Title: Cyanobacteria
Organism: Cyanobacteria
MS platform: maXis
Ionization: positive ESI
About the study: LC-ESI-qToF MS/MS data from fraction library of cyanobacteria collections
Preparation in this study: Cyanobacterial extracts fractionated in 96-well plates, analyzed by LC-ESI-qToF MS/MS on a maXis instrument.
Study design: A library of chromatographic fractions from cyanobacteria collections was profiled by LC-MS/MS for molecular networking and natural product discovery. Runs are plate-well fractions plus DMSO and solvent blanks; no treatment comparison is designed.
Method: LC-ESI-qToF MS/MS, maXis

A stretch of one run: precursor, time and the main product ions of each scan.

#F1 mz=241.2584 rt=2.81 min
85.086  13%; 95.084  18%;
123.116  100%; 124.119  21%;
125.067  12%; 129.087  12%;
133.118  12%; 140.143  33%;
150.053  15%; 157.001  12%;
158.150  15%; 162.116  14%;
162.973  62%; 180.983  21%;
184.136  14%; 185.122  24%;
199.951  12%; 208.034  13%;
220.160  12%; 222.128  13%;
239.074  12%; 239.117  18%

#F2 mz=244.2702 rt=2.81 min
110.978  18%; 123.008  21%;
123.114  19%; 140.143  16%;
141.143  20%; 142.979  15%;
145.102  18%; 147.954  21%;
157.997  17%; 164.129  16%;
165.091  17%; 168.928  36%;
171.908  18%; 182.974  19%;
183.092  23%; 207.079  27%;
213.148  21%; 230.108  21%;
233.186  16%; 235.165  18%;
241.199  72%; 242.203  100%

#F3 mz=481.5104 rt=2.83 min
133.085  66%; 166.085  70%;
174.025  64%; 185.117  66%;
195.107  66%; 197.994  62%;
207.016  61%; 218.045  66%;
221.141  64%; 241.073  66%;
242.063  64%; 252.116  77%;
265.961  64%; 267.111  74%;
311.173  100%; 313.974  69%;
348.663  91%; 351.187  69%;
419.966  62%; 421.660  77%;
425.095  68%; 478.269  62%

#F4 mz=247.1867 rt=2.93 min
97.988  10%; 100.933  9%;
126.946  9%; 131.984  11%;
137.059  7%; 140.136  8%;
143.083  10%; 157.090  7%;
163.060  14%; 167.038  10%;
174.141  8%; 175.072  7%;
178.121  20%; 189.097  10%;
205.130  100%; 206.130  10%;
221.150  8%; 224.042  13%;
227.079  7%; 231.142  7%;
235.025  11%; 245.268  10%

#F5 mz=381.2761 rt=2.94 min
115.074  10%; 153.095  8%;
156.062  9%; 156.138  28%;
157.103  9%; 160.108  10%;
183.148  100%; 184.151  13%;
198.045  8%; 203.104  9%;
204.137  9%; 219.172  8%;
258.245  8%; 302.224  8%;
303.131  9%; 305.182  8%;
338.959  8%; 345.190  8%;
362.217  11%; 365.356  10%;
379.174  18%; 379.226  9%

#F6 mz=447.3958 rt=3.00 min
109.057  44%; 114.062  52%;
123.081  67%; 133.099  47%;
157.063  52%; 181.097  58%;
187.131  53%; 225.100  50%;
231.141  49%; 243.060  45%;
247.127  100%; 249.157  51%;
294.104  44%; 309.147  50%;
338.782  46%; 350.094  44%;
359.185  48%; 385.211  47%;
417.236  69%; 421.058  45%;
428.725  47%; 444.311  44%

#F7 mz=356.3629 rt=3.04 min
105.067  78%; 133.058  68%;
140.139  71%; 195.092  72%;
197.129  69%; 213.165  63%;
219.024  66%; 229.161  74%;
239.037  74%; 248.106  74%;
257.183  66%; 273.049  89%;
276.135  72%; 278.083  69%;
278.133  68%; 280.094  100%;
289.142  80%; 301.110  71%;
339.185  80%; 340.208  83%;
341.196  69%; 354.151  75%

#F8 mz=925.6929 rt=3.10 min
190.102  5%; 219.097  5%;
225.082  5%; 235.137  6%;
257.966  6%; 267.159  5%;
275.171  4%; 321.133  5%;
345.167  5%; 360.170  4%;
393.183  4%; 483.810  5%;
495.173  5%; 506.069  5%;
551.924  6%; 677.973  4%;
789.992  9%; 880.569  5%;
922.008  100%; 923.012  49%;
923.437  6%; 924.009  17%

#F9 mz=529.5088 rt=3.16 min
122.937  47%; 123.114  50%;
140.141  82%; 149.062  100%;
171.118  55%; 175.092  44%;
177.057  55%; 205.099  46%;
212.163  70%; 215.060  54%;
220.142  49%; 233.125  45%;
249.113  44%; 256.125  47%;
259.176  52%; 300.130  45%;
342.265  78%; 399.173  47%;
402.268  47%; 415.212  55%;
482.381  52%; 513.315  49%

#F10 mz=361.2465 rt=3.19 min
90.977  48%; 105.067  48%;
124.116  58%; 181.088  59%;
185.000  56%; 185.083  53%;
207.141  70%; 214.087  48%;
219.065  50%; 220.156  56%;
230.087  48%; 231.097  100%;
243.106  92%; 245.112  88%;
251.159  52%; 261.150  49%;
261.182  51%; 263.170  48%;
279.179  48%; 297.104  48%;
318.886  50%; 342.168  50%

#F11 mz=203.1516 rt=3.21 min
95.088  75%; 97.933  47%;
123.149  65%; 134.974  48%;
138.971  53%; 144.001  62%;
145.925  48%; 147.088  43%;
153.073  55%; 155.088  49%;
159.964  46%; 160.069  49%;
160.964  55%; 162.972  79%;
163.072  65%; 178.122  100%;
180.150  51%; 180.988  46%;
181.995  46%; 183.040  58%;
185.095  45%; 189.981  53%

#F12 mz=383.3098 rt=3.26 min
105.071  8%; 147.083  9%;
157.102  6%; 165.062  7%;
173.094  6%; 188.085  6%;
202.091  6%; 203.104  100%;
204.104  21%; 205.133  17%;
221.116  11%; 229.088  6%;
237.081  6%; 240.121  8%;
256.957  6%; 261.082  6%;
261.152  6%; 277.121  7%;
339.100  6%; 345.196  6%;
379.188  6%; 381.268  6%

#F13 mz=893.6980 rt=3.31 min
107.086  49%; 177.087  100%;
180.075  45%; 207.098  43%;
209.111  47%; 219.101  76%;
231.101  54%; 239.064  47%;
259.132  47%; 274.158  43%;
285.179  45%; 289.138  45%;
311.122  46%; 312.169  46%;
329.176  57%; 343.186  55%;
361.198  62%; 374.998  47%;
389.198  73%; 459.215  49%;
477.240  55%; 891.463  47%

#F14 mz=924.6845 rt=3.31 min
135.079  3%; 170.111  3%;
189.083  3%; 195.985  3%;
233.114  4%; 234.916  3%;
245.112  8%; 261.118  3%;
268.128  3%; 286.144  4%;
293.134  3%; 302.139  3%;
308.174  3%; 313.149  3%;
379.153  3%; 611.327  3%;
677.971  5%; 789.987  5%;
790.985  4%; 917.125  3%;
922.008  100%; 923.019  27%

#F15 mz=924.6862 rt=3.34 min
149.056  3%; 161.053  5%;
177.091  3%; 178.138  3%;
191.107  2%; 199.022  3%;
233.111  3%; 245.114  4%;
277.177  3%; 337.102  3%;
411.217  3%; 439.247  3%;
461.221  3%; 565.965  4%;
566.789  3%; 716.987  3%;
789.996  6%; 791.028  4%;
921.911  3%; 922.010  100%;
922.465  4%; 923.009  23%

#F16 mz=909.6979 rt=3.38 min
123.118  25%; 161.057  45%;
169.981  25%; 171.069  25%;
177.085  52%; 189.086  41%;
207.063  29%; 215.106  25%;
243.110  26%; 259.131  26%;
261.110  44%; 289.141  86%;
345.157  27%; 349.159  29%;
361.157  42%; 393.191  43%;
443.245  26%; 473.239  29%;
493.246  25%; 577.304  28%;
591.274  33%; 907.457  100%

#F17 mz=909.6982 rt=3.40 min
105.034  28%; 148.047  34%;
177.085  39%; 177.122  27%;
187.052  28%; 217.088  29%;
251.123  34%; 261.107  46%;
277.138  100%; 278.142  58%;
293.134  40%; 327.154  31%;
343.159  40%; 361.246  28%;
373.197  41%; 427.245  33%;
471.246  28%; 494.256  52%;
502.581  28%; 561.258  37%;
592.472  27%; 907.466  85%

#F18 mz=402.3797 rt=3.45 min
102.053  34%; 133.069  37%;
147.066  28%; 150.105  29%;
174.077  100%; 175.110  36%;
188.126  28%; 199.118  38%;
230.140  74%; 233.093  29%;
243.134  34%; 250.059  29%;
252.153  29%; 253.146  28%;
273.144  28%; 286.198  40%;
325.239  31%; 329.162  29%;
332.064  31%; 341.247  36%;
342.259  38%; 400.346  29%

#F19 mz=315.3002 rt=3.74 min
101.005  6%; 145.103  5%;
147.117  5%; 199.115  5%;
211.135  5%; 213.092  5%;
224.136  6%; 231.035  5%;
233.108  4%; 233.154  5%;
237.029  5%; 239.162  100%;
239.204  5%; 240.078  4%;
240.163  4%; 255.125  5%;
257.172  5%; 273.143  5%;
278.215  4%; 280.185  4%;
313.174  12%; 313.211  9%

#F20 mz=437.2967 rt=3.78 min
107.079  43%; 123.138  43%;
143.087  44%; 163.112  53%;
169.067  47%; 175.029  41%;
177.022  49%; 179.066  100%;
191.110  46%; 193.024  48%;
197.132  41%; 213.036  46%;
262.924  42%; 274.013  47%;
295.077  41%; 363.114  46%;
374.714  60%; 375.272  46%;
409.234  52%; 410.939  45%;
422.880  51%; 435.236  53%

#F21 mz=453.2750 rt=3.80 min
107.088  87%; 118.035  88%;
123.081  85%; 135.041  67%;
161.095  67%; 164.082  98%;
212.114  72%; 222.121  75%;
239.161  100%; 241.081  75%;
270.155  67%; 275.160  85%;
311.161  74%; 318.132  80%;
323.132  72%; 336.985  79%;
357.173  90%; 379.133  80%;
389.196  77%; 413.095  69%;
434.275  75%; 447.845  80%

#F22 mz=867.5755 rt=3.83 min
437.190  5%; 438.195  3%;
453.167  100%; 454.169  26%;
455.166  13%; 456.166  3%

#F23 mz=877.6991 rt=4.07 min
110.067  40%; 161.059  67%;
174.145  41%; 177.086  64%;
211.034  37%; 215.101  63%;
233.057  38%; 245.153  39%;
259.126  56%; 261.144  37%;
271.138  40%; 298.979  38%;
327.157  39%; 328.195  37%;
329.169  50%; 331.187  42%;
429.232  52%; 445.288  43%;
749.745  42%; 835.034  46%;
875.461  100%; 875.543  43%

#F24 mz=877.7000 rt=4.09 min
109.067  32%; 122.030  31%;
123.039  36%; 175.073  35%;
191.060  37%; 206.089  32%;
217.118  52%; 229.121  54%;
231.105  40%; 245.121  41%;
257.147  48%; 274.151  57%;
279.140  32%; 285.172  46%;
289.135  54%; 293.128  55%;
325.188  36%; 345.203  52%;
409.174  32%; 461.230  36%;
696.708  32%; 875.491  100%

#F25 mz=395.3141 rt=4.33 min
115.075  44%; 119.084  50%;
121.104  59%; 149.136  47%;
165.126  43%; 173.080  42%;
183.102  49%; 196.141  56%;
202.095  71%; 212.096  45%;
230.892  46%; 230.956  43%;
235.128  42%; 271.246  45%;
309.152  42%; 309.188  43%;
338.887  50%; 339.154  41%;
340.042  42%; 364.214  53%;
367.113  42%; 393.205  100%

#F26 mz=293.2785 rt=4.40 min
115.956  30%; 125.022  30%;
140.105  30%; 142.124  54%;
158.963  33%; 159.116  34%;
160.132  100%; 163.107  34%;
179.063  30%; 198.890  37%;
207.049  31%; 215.904  30%;
233.120  32%; 234.986  35%;
251.170  34%; 252.092  37%;
253.218  31%; 273.216  60%;
273.923  32%; 275.196  93%;
287.735  31%; 291.232  31%

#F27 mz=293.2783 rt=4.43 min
121.099  22%; 125.062  22%;
137.056  21%; 138.949  22%;
158.982  27%; 160.131  100%;
167.070  43%; 173.090  24%;
190.961  23%; 213.984  20%;
214.074  28%; 215.138  20%;
219.129  23%; 237.050  31%;
244.018  27%; 250.244  26%;
273.211  42%; 275.199  42%;
276.196  20%; 280.856  23%;
291.195  36%; 291.258  26%

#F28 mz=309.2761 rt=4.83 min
99.080  7%; 135.122  8%;
148.089  7%; 149.094  81%;
150.093  9%; 156.890  7%;
165.089  10%; 166.095  22%;
167.104  10%; 195.102  9%;
207.095  36%; 221.113  9%;
234.125  9%; 234.186  8%;
235.131  100%; 236.136  25%;
258.861  8%; 264.171  7%;
268.225  10%; 291.193  34%;
292.200  13%; 307.166  7%

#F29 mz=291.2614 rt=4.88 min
128.109  41%; 134.979  58%;
140.106  84%; 142.122  60%;
144.103  50%; 151.143  49%;
157.112  45%; 160.131  100%;
161.136  55%; 179.122  49%;
191.088  43%; 195.039  52%;
209.090  55%; 215.028  43%;
229.073  74%; 231.104  50%;
233.099  51%; 235.200  50%;
253.165  49%; 260.134  50%;
262.953  57%; 289.209  60%

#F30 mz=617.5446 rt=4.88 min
103.984  8%; 143.125  6%;
145.022  22%; 188.076  12%;
203.066  8%; 206.085  8%;
215.057  6%; 217.079  20%;
234.070  6%; 235.091  7%;
242.127  8%; 257.116  9%;
257.151  7%; 313.173  18%;
314.180  11%; 329.163  11%;
331.185  100%; 331.890  7%;
332.182  42%; 333.182  6%;
370.201  8%; 583.339  7%
